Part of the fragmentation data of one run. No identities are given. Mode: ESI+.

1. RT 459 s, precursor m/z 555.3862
555.3860	999
552.8298	46
311.2956	53
226.9510	52
216.9204	62
200.9524	76
90.9766	52

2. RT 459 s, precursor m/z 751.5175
751.5175	999
750.9539	9
750.4530	14

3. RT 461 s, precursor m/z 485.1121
485.1111	999
220.9316	26

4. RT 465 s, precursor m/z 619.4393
619.4394	999
558.0189	29
541.0069	8
540.0078	97
478.9814	5
477.9884	39
475.9957	27
455.9876	24
415.9727	9
413.9788	15
395.9680	5
393.9727	24
351.9608	8
331.9526	13
329.9594	5
289.9436	5
269.9366	6

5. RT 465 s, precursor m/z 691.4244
691.4245	999
620.4520	62
519.2587	44
439.1877	58
437.1885	31
226.9491	160
218.9176	31
216.9227	59
158.9638	95
128.9530	40

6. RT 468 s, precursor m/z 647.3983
647.3967	999
250.8808	24

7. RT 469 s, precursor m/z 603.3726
603.3719	999
307.2640	12
200.9493	17
128.9513	12
90.9756	15

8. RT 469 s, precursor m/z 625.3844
625.3855	54
623.0319	274
622.0292	999
558.0160	34
541.0148	25
540.0063	120
477.9896	54
475.9949	22
455.9871	27
415.9742	21
393.9713	26

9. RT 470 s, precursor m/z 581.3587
581.3582	999
308.2635	8
307.2625	9
200.9517	13

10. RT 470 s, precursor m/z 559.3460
559.3450	999
307.2646	16
133.0829	7
128.9513	6
109.0999	7

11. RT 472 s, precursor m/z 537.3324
537.3318	999
307.2618	20
262.9203	7
216.9235	5
200.9510	16
133.0863	8

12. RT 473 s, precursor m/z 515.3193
515.3193	999
307.2664	12
283.2624	15
245.2296	13
128.9537	24

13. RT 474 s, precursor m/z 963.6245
963.6245	999
307.2639	6
226.9522	14
200.9504	7
158.9648	11
133.0836	6

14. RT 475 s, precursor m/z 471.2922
471.2907	999
128.9519	111

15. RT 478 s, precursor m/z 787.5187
787.5194	999

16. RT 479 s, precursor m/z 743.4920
743.4925	999

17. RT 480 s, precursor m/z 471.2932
471.2914	999
200.9497	158

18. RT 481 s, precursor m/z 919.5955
919.5978	999
644.0134	7
226.9474	8
200.9500	6

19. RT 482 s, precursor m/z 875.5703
875.5700	999
226.9503	16
200.9492	8

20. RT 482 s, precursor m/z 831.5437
831.5437	999
216.9221	5

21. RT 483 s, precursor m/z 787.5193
787.5178	999

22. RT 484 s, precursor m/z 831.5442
831.5436	999
554.2571	10
553.2551	36
422.8770	9
420.8882	7
226.9512	22
158.9657	10

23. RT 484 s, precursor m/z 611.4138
611.4113	999
547.3442	62
336.9311	38
216.9220	82
200.9503	164

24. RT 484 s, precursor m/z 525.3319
525.3325	999
523.3610	923
283.2621	75

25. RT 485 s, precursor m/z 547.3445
547.3467	999
307.2610	20
283.2626	23
216.9220	27

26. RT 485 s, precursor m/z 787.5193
787.5187	999
378.9128	17
242.9444	12
226.9516	20
216.9241	13
200.9493	15
174.9532	16
158.9631	15

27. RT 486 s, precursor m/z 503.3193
503.3194	999
501.3711	9
284.2690	9
283.2620	52
89.0579	7

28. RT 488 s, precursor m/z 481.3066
481.3046	999
283.2670	64
90.9755	23

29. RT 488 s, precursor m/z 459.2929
459.2919	999
283.2618	144
80.9480	104

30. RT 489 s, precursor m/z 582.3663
582.3663	999
510.9218	6
310.2805	8
309.2774	33

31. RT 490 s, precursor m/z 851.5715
851.5708	999
226.9502	7
200.9544	6

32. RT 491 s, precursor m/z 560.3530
560.3520	999
310.2818	16
309.2777	29
218.9182	18
216.9227	13
90.9770	9

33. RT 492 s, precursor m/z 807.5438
807.5458	999
226.9499	9
218.9188	6
216.9197	9
200.9494	16
158.9630	9

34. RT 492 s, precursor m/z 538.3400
538.3392	999
310.2859	6
309.2776	28
200.9512	36

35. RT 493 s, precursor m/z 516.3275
516.3264	999
310.2823	7
309.2798	36

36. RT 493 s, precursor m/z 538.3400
538.3395	999
311.2925	14
309.2793	33
200.9509	99
90.9754	15

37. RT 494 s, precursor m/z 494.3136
494.3132	999
309.2811	29
226.9491	7
128.9522	8

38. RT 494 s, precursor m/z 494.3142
494.3142	999
309.2805	40
226.9461	7
158.9612	14

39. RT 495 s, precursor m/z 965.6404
965.6398	999
556.8682	10
420.8945	11
352.9045	17
309.2802	14
226.9506	30
216.9223	11
200.9526	9
158.9638	22
90.9761	13

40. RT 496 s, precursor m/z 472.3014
472.3002	999
200.9506	221

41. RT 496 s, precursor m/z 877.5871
877.5873	999

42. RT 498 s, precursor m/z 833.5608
833.5609	999

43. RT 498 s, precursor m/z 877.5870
877.5870	999
876.0403	6
857.5374	10
310.2826	7
309.2815	6
226.9479	8

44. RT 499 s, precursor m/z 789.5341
789.5341	999

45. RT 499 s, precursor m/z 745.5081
745.5068	999
200.9509	6

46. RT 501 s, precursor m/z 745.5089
745.5086	999
226.9506	7
216.9222	8
200.9522	10

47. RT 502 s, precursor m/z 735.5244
735.5218	999
733.4792	20
732.4544	30
309.2764	28
226.9489	42
216.9187	19
200.9541	63
90.9752	22

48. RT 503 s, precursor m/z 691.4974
691.4965	999
688.4516	6
352.9008	7
226.9512	27
216.9231	28
200.9486	5
158.9624	13

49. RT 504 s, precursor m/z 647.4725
647.4715	999
647.3383	8

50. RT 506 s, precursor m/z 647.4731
647.4723	999
242.9441	13
200.9533	24
158.9659	17
128.9546	15

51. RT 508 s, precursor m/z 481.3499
481.3500	999
216.9210	94
80.9473	52

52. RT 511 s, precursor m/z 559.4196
559.4177	999
226.9511	109
216.9224	56
158.9624	96

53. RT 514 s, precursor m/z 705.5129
705.5131	999
681.4269	17
378.9140	21
362.9282	24
226.9507	157
200.9510	25
174.9538	22
158.9631	46
90.9776	23

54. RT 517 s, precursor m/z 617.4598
617.4594	999
614.3887	22
584.3708	39
583.8702	45
583.3742	105
558.0184	77
540.0073	213
477.9909	82
475.9995	57
455.9840	46
415.9692	37
413.9746	45
395.9659	22
393.9749	56
351.9534	23
331.9524	51
329.9651	29
311.9406	30
290.9263	25
226.9498	20
216.9222	27
200.9562	21

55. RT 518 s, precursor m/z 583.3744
583.3728	999
216.9238	27
90.9760	34

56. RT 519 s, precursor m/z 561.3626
561.3607	999
559.5105	79
559.1349	58
311.2917	31
226.9494	46
158.9593	36
128.9553	35

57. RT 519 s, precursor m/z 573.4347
573.4326	999
540.3474	49
539.8488	169
539.3470	186

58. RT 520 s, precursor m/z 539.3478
539.3472	999
536.3504	15
312.3011	18
311.2946	52
283.2587	25
282.2835	16
216.9236	16
200.9524	164
128.9541	17

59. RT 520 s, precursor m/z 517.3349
517.3341	999
311.2897	27
252.8744	23
184.8905	19

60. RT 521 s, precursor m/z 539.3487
539.3486	999
336.9274	56
311.2886	63
282.2785	63
200.9516	403
158.9646	54

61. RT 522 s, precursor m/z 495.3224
495.3213	999
226.9490	72
184.8880	161
158.9621	83
128.9524	42

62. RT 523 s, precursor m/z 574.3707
574.3706	999
200.9529	37
128.9521	17
90.9756	21

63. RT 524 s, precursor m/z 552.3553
552.3549	999
550.6300	53
226.9512	16
184.8913	22

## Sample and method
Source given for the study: Marine Sediment
Mass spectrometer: impact
Study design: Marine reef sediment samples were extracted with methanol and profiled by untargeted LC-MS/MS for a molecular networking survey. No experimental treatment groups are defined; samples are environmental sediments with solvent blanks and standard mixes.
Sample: method: C18 RP-UHPLC, positive mode, Bruker maXis Impact; material: marine reef sediment; extract: 50% methanol
Title: SEED Sediment Samples Dec 2018
Tags: Marine Sediment, Reef, Soil
